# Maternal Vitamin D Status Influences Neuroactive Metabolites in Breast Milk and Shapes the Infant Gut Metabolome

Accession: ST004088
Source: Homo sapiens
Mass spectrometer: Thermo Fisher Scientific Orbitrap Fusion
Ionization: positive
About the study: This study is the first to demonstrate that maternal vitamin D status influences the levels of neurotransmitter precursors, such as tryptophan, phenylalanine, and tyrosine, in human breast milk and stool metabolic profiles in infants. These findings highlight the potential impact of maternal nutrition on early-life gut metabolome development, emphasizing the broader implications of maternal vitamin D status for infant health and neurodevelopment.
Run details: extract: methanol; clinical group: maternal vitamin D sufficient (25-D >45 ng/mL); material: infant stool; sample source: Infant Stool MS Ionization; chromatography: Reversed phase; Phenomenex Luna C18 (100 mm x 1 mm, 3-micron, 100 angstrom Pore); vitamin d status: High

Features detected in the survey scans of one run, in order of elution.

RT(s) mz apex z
721 267.1802 4.0e4 1
722 312.2380 3.2e4 -
722 339.2047 3.2e4 -
722 453.2260 2.0e4 -
723 521.2562 4.7e4 1
723 306.1360 4.5e4 2
723 341.1376 2.5e4 -
724 308.1516 1.1e5 -
724 309.6611 3.5e4 2
724 384.2027 3.0e4 -
726 309.1594 1.1e5 -
726 265.1182 8.4e4 1
726 316.1459 2.4e4 -
726 262.6305 2.1e4 -
726 619.3053 2.1e4 1
726 390.1657 1.9e4 -
727 282.0907 3.7e4 -
727 416.2123 2.8e4 -
727 399.1859 2.3e4 1
727 285.6591 8.5e4 2
727 308.6533 3.6e4 -
728 166.0862 3.8e4 -
728 138.0914 3.7e4 -
728 619.3168 3.3e4 -
728 474.2904 2.6e4 -
729 466.2558 2.5e4 -
729 371.3299 4.0e4 -
729 429.2327 2.6e4 1
729 329.1442 2.5e4 -
730 465.2524 1.0e5 -
730 646.2892 4.4e4 1
730 446.2592 3.3e4 1
730 497.2354 2.0e4 -
730 481.2614 8.0e4 1
730 336.2137 2.3e4 -
730 373.6542 1.9e4 1
731 313.1216 4.5e4 -
731 374.1577 1.8e4 2
732 568.3471 5.0e4 -
733 323.1600 9.1e4 1
733 371.3295 5.2e4 -
734 330.1647 2.0e4 2
734 365.2323 4.1e4 1
734 402.2695 3.8e4 1
734 430.3007 3.2e4 1
734 452.2249 2.8e4 -
735 385.2430 4.5e4 1
735 347.2216 2.1e4 -
735 243.1339 2.1e4 -
736 588.3580 1.3e5 1
736 347.1237 8.1e4 1
736 233.1080 2.6e4 -
737 356.2643 3.8e4 -
737 565.2821 3.6e4 -
737 451.1165 2.4e4 -
738 328.2328 3.4e4 -
738 311.2063 5.0e4 1
738 259.0747 2.6e4 -
739 218.1298 3.7e4 -
739 388.1853 1.8e4 2
739 397.1720 1.8e4 2
740 369.2120 1.2e5 2
740 516.1905 6.0e4 1
740 371.3007 4.7e4 1
740 258.5992 4.2e4 2
740 396.1709 2.9e4 -
740 395.6675 2.6e4 -
740 607.3116 6.9e4 1
740 216.1230 3.6e4 -
740 460.2384 2.3e4 -
741 116.1070 5.7e4 -
741 284.1604 3.9e4 -
742 333.0504 3.9e4 -
742 490.2852 3.7e4 1
742 291.1009 2.0e4 -
743 525.2876 7.0e4 1
743 371.3296 5.5e4 -
743 188.1281 4.6e4 -
743 518.3164 2.7e4 -
743 165.0434 2.0e4 -
743 473.2588 3.0e4 -
744 333.2019 4.2e4 -
744 537.2549 1.9e4 -
745 388.0816 9.0e4 1
745 410.1984 2.8e4 -
745 240.1429 4.4e4 2
746 604.3528 1.3e5 1
746 444.2274 2.5e4 -
747 587.3264 1.2e5 1
747 632.3839 9.0e4 1
747 417.6805 5.1e4 1
747 609.3081 2.1e4 -
747 408.2513 1.9e4 -
747 418.1838 5.3e4 2
747 446.2956 3.8e4 -
747 395.1559 2.7e4 -
748 399.7381 4.3e4 -
748 371.3009 3.9e4 1
748 474.3267 2.6e4 1
748 429.2691 3.7e4 -
748 419.1848 3.3e4 -
749 368.7093 1.8e4 -
750 252.6446 2.2e4 -
752 524.1804 5.2e4 1
752 368.2076 4.3e4 -
752 252.1429 7.1e4 -
752 569.3135 5.3e4 1
752 440.6986 2.6e4 -
753 184.0968 1.2e5 1
753 200.1434 1.0e5 1
753 430.7661 4.4e4 -
753 432.7421 4.1e4 2
753 255.0426 3.4e4 -
753 517.2848 2.5e4 -
753 458.2956 2.5e4 2
753 562.3425 1.9e4 -
753 439.6935 5.4e4 -
753 400.2903 4.1e4 -
753 534.3114 2.3e4 1
754 421.7512 1.3e5 2
754 198.0583 9.6e4 1
754 174.1125 7.0e4 -
754 372.2590 5.1e4 -
754 442.1954 2.0e4 -
754 361.1394 1.9e4 -
754 430.2644 1.2e5 -
754 355.2326 5.0e4 1
754 142.0863 4.7e4 -
755 440.1968 6.9e4 -
755 424.2290 2.4e4 -
755 156.1019 2.2e4 -
756 414.2410 8.2e4 2
756 648.3788 8.2e4 -
756 432.2114 2.9e4 -
756 382.2103 2.1e4 2
756 631.3523 6.6e4 1
756 167.0339 5.9e4 -
756 441.1979 4.3e4 2
756 316.1804 2.1e4 2
758 386.0659 5.0e4 1
758 649.3823 2.8e4 -
758 490.3217 3.1e4 -
758 473.2951 2.9e4 -
758 484.1022 1.9e4 -
759 273.0293 1.2e5 1
759 372.6893 3.6e4 -
759 436.7553 2.8e4 -
759 454.7552 8.1e4 2
760 359.1025 4.2e4 1
760 446.2420 3.5e4 2
760 135.0328 2.0e4 -
760 127.0467 2.0e4 -
760 183.0341 7.0e4 -
761 318.0759 9.8e4 1
761 462.2098 8.9e4 2
761 466.2931 4.8e4 2
761 164.0706 4.7e4 -
761 232.1179 4.1e4 -
761 454.2244 4.1e4 -
761 457.7802 3.3e4 -
761 450.1543 2.5e4 -
761 238.1437 2.5e4 -
761 255.0826 2.4e4 -
761 136.0757 2.2e4 -
761 418.2123 2.0e4 -
761 518.3529 1.8e4 -
761 182.0812 1.1e5 1
761 461.7066 7.2e4 -
761 296.1829 3.8e4 2
761 305.1495 3.1e4 -
761 508.1497 2.6e4 -
762 636.4152 1.1e5 1
762 463.2111 5.0e4 2
762 613.3395 3.5e4 1
762 271.0586 2.1e4 -
762 247.0965 2.0e4 -
762 126.0914 2.6e4 -
763 195.6356 1.9e4 -
764 480.3085 2.8e4 2
765 488.3061 8.0e4 2
765 444.3164 3.0e4 -
765 338.6952 2.1e4 -
765 174.0549 2.0e4 -
765 578.3375 2.0e4 -
765 377.2273 1.9e4 2
765 602.2270 2.9e4 1
765 281.1958 1.8e4 -
766 371.3287 6.4e4 -
766 338.1935 6.3e4 -
766 483.7196 6.2e4 -
766 399.2586 4.2e4 -
766 479.7932 3.4e4 -
766 476.2375 3.1e4 -
767 484.2228 7.2e4 2
767 561.2369 6.4e4 1
767 416.2852 4.8e4 1
767 485.2240 4.5e4 2
767 476.7682 7.5e4 2
767 502.3217 5.4e4 2
768 174.1125 9.0e4 1
